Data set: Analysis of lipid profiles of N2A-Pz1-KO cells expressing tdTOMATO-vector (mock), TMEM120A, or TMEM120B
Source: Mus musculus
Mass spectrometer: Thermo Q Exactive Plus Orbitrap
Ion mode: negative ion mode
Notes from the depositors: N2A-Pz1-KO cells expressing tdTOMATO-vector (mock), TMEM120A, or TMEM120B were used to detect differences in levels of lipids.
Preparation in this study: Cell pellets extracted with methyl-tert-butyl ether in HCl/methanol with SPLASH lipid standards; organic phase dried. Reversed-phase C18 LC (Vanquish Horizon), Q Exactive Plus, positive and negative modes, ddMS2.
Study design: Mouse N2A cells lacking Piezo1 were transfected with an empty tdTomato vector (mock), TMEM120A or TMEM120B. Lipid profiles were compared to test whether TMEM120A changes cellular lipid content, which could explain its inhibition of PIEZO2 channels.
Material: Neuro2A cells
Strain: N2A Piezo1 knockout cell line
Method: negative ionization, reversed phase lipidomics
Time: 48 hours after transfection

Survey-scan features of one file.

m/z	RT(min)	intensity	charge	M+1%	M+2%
503.4831	15.16	6.4e5	1	38	-
814.6715	15.16	2.3e5	1	55	-
715.0037	15.16	1.4e5	-	-	-
918.7180	15.16	1.1e5	1	66	-
665.6567	15.16	7.6e4	-	-	-
740.0123	15.16	7.3e4	-	-	-
622.6148	15.17	2.9e5	-	-	-
1479.0158	15.17	1.6e5	-	-	-
873.8678	15.17	1.0e5	1	76	-
640.6000	15.17	8.2e4	-	-	-
711.5721	15.17	8.1e4	-	-	-
613.5814	15.17	8.0e4	-	-	-
849.6020	15.17	7.4e4	-	-	-
239.0957	15.17	6.4e4	-	-	-
1456.0271	15.19	6.6e5	1	64	37
575.5773	15.19	5.7e5	1	42	-
651.6410	15.19	5.7e5	1	51	-
916.7404	15.19	5.0e5	1	56	-
727.5096	15.19	2.6e5	2	77	-
701.4944	15.19	1.9e5	2	81	-
668.5914	15.19	1.2e5	-	-	-
1160.5997	15.19	1.2e5	-	-	-
290.9689	15.19	1.1e5	-	-	-
798.7214	15.19	1.0e5	-	-	-
396.3928	15.19	9.2e4	-	-	-
1163.8639	15.19	7.4e4	-	-	-
253.1447	15.19	6.5e4	-	-	-
563.5774	15.20	6.1e5	1	46	11
428.8737	15.20	2.8e5	-	-	-
693.6053	15.20	1.2e5	-	-	-
465.0089	15.20	1.1e5	-	-	-
704.6576	15.20	8.9e4	-	-	-
866.6821	15.20	6.7e4	-	-	-
652.6251	15.22	3.2e5	1	49	-
856.6841	15.22	2.4e5	1	51	-
761.6325	15.22	1.2e5	-	-	-
654.5955	15.22	1.2e5	-	-	-
723.6154	15.22	9.2e4	-	-	-
715.5090	15.22	8.9e4	-	-	-
768.7115	15.22	8.4e4	-	-	-
736.6834	15.23	6.3e5	1	43	11
1157.6247	15.23	3.6e5	1	65	-
465.4677	15.23	1.8e5	-	-	-
945.7408	15.23	1.3e5	-	-	-
740.6581	15.23	1.3e5	1	68	-
694.6737	15.23	1.2e5	-	-	-
579.5996	15.23	1.1e5	-	-	-
893.7000	15.23	1.1e5	-	-	-
655.5993	15.23	1.1e5	-	-	-
529.4985	15.23	8.2e4	-	-	-
653.6463	15.23	8.0e4	-	-	-
788.9774	15.23	7.3e4	-	-	-
1483.0471	15.23	6.9e4	-	-	-
933.7388	15.24	5.6e5	1	32	-
682.6199	15.24	1.1e5	-	-	-
1041.7575	15.24	1.1e5	-	-	-
779.6022	15.24	8.7e4	-	-	-
961.7273	15.26	2.5e5	1	57	-
1432.0243	15.26	2.0e5	-	-	-
519.3478	15.26	1.3e5	-	-	-
1021.7705	15.26	1.2e5	-	-	-
771.5895	15.26	1.0e5	-	-	-
1014.7366	15.26	9.2e4	-	-	-
762.6368	15.26	8.7e4	-	-	-
798.6059	15.26	8.2e4	-	-	-
808.7419	15.26	8.0e4	-	-	-
283.2560	15.26	7.5e4	-	-	-
609.9022	15.26	7.4e4	-	-	-
591.6085	15.27	3.2e5	-	-	-
491.4833	15.27	1.9e5	1	44	-
429.0507	15.27	1.3e5	-	-	-
772.5908	15.27	9.2e4	-	-	-
791.5662	15.27	7.0e4	-	-	-
1164.3689	15.27	6.6e4	-	-	-
797.6895	15.29	1.1e5	1	52	-
739.6577	15.29	1.0e5	-	-	-
270.2520	15.29	1.0e5	-	-	-
873.6859	15.29	8.7e4	-	-	-
267.1438	15.29	7.2e4	-	-	-
1027.8457	15.29	6.3e4	-	-	-
935.7094	15.30	2.1e5	1	52	-
257.2396	15.30	1.3e5	-	-	-
1433.0319	15.30	1.2e5	-	-	-
1459.0428	15.30	1.1e5	-	-	-
857.6494	15.30	1.0e5	-	-	-
908.6922	15.30	8.9e4	-	-	-
1040.7541	15.31	1.6e5	-	-	-
782.7268	15.31	1.5e5	-	-	-
994.7481	15.31	9.6e4	-	-	-
780.7113	15.31	8.3e4	-	-	-
646.6147	15.31	8.1e4	-	-	-
1066.7715	15.31	7.3e4	-	-	-
368.3615	15.31	6.4e4	-	-	-
1020.7669	15.33	1.9e5	-	-	-
687.5713	15.33	1.3e5	-	-	-
799.6478	15.33	1.3e5	1	56	-
773.6323	15.33	1.1e5	-	-	-
1010.7828	15.33	9.0e4	1	72	-
211.0977	15.33	8.7e4	-	-	-
592.6119	15.34	1.7e5	-	-	-
714.5897	15.34	1.7e5	-	-	-
843.8578	15.34	1.6e5	-	-	-
738.7002	15.34	1.2e5	1	49	-
899.7017	15.34	9.3e4	-	-	-
987.7427	15.34	7.8e4	-	-	-
263.0717	15.34	6.6e4	-	-	-
764.6519	15.36	4.2e5	1	30	-
568.4948	15.36	1.3e5	-	-	-
739.6024	15.36	1.0e5	-	-	-
783.7303	15.36	9.9e4	-	-	-
915.9141	15.36	9.8e4	1	57	-
651.6035	15.36	7.5e4	-	-	-
461.0147	15.36	6.8e4	-	-	-
740.6053	15.37	1.8e5	1	44	-
709.7090	15.37	7.9e4	-	-	-
672.5782	15.37	7.8e4	-	-	-
766.6226	15.37	6.8e4	-	-	-
619.9232	15.37	6.6e4	-	-	-
844.8612	15.39	9.4e4	-	-	-
309.2800	15.39	6.4e4	-	-	-
479.4833	15.40	3.6e5	1	33	-
603.6084	15.40	1.8e5	-	-	-
706.6731	15.40	1.7e5	-	-	-
669.6040	15.40	1.4e5	1	52	-
627.5361	15.40	1.1e5	-	-	-
834.7573	15.40	6.9e4	-	-	-
531.5144	15.41	4.8e5	1	41	-
650.6458	15.41	4.5e5	-	-	-
587.5021	15.41	2.4e5	1	45	-
695.6211	15.41	2.1e5	1	43	-
541.4754	15.41	1.8e5	1	38	34
723.7248	15.41	1.4e5	1	65	-
257.2399	15.41	1.3e5	-	-	-
671.5751	15.41	1.2e5	-	-	-
796.7421	15.41	9.4e4	1	45	-
201.1133	15.41	6.8e4	-	-	-
589.5930	15.43	8.9e4	-	-	-
494.5022	15.43	7.0e4	-	-	-
605.6241	15.44	4.2e5	1	45	10
617.6246	15.44	3.6e5	1	44	-
751.6488	15.44	1.2e5	-	-	-
789.6638	15.44	6.4e4	-	-	-
680.6582	15.46	2.4e5	1	46	-
918.7563	15.46	1.9e5	1	74	-
651.6504	15.46	1.4e5	-	-	-
944.7736	15.46	1.1e5	1	55	-
707.6768	15.46	9.1e4	-	-	-
764.7164	15.46	9.0e4	-	-	-
604.6119	15.46	7.9e4	-	-	-
752.7166	15.46	7.4e4	-	-	-
725.6313	15.47	8.9e4	1	53	-
972.7683	15.48	8.4e4	-	-	-
961.7720	15.50	2.1e5	1	35	-
799.7050	15.50	8.5e4	-	-	-
816.7470	15.51	1.5e5	1	47	-
473.2826	15.51	6.1e4	-	-	-
752.6522	15.51	6.1e4	-	-	-
1048.7976	15.53	8.2e4	1	70	-
715.6023	15.54	2.2e5	1	50	32
901.7170	15.54	1.5e5	1	58	-
963.7435	15.54	1.0e5	1	51	-
766.7321	15.54	1.0e5	1	64	-
886.9075	15.54	8.1e4	-	-	-
825.7207	15.54	6.6e4	-	-	-
1012.7986	15.55	5.4e5	1	65	-
634.6591	15.55	1.3e5	-	-	-
810.7581	15.55	1.2e5	1	59	-
988.7522	15.55	7.9e4	-	-	-
957.9630	15.55	6.3e4	1	77	-
742.6212	15.57	2.3e5	1	35	-
1068.7875	15.57	8.1e4	-	-	-
519.5145	15.57	7.2e4	-	-	-
255.2272	15.57	6.5e4	-	-	-
741.6177	15.58	1.9e5	-	-	-
801.6636	15.58	1.7e5	1	48	-
989.7582	15.58	1.6e5	1	56	-
827.6791	15.58	1.4e5	1	57	-
885.9040	15.58	1.1e5	-	-	-
1039.8174	15.58	7.6e4	-	-	-
633.6558	15.60	2.4e5	-	-	-
792.6829	15.60	2.0e5	1	32	-
768.6388	15.60	1.6e5	1	51	-
864.6996	15.60	1.5e5	-	-	-
673.5927	15.60	1.1e5	1	48	41
724.6561	15.60	6.8e4	-	-	-
697.6368	15.61	1.3e5	1	46	29
803.6731	15.61	1.3e5	1	57	-
1015.7740	15.62	8.0e4	-	-	-
791.6795	15.64	3.4e5	-	-	-
863.6964	15.64	2.1e5	-	-	-
723.6522	15.64	1.8e5	-	-	-
699.6079	15.64	6.9e4	-	-	-
793.6164	15.65	1.1e5	1	57	-
1038.8135	15.65	1.0e5	-	-	-
780.7472	15.65	6.3e4	-	-	-
507.5145	15.67	1.7e5	1	36	-
257.2399	15.67	1.3e5	-	-	-
765.7733	15.67	7.6e4	1	67	-
615.5338	15.67	6.0e4	-	-	-
753.6647	15.68	8.7e4	1	46	-
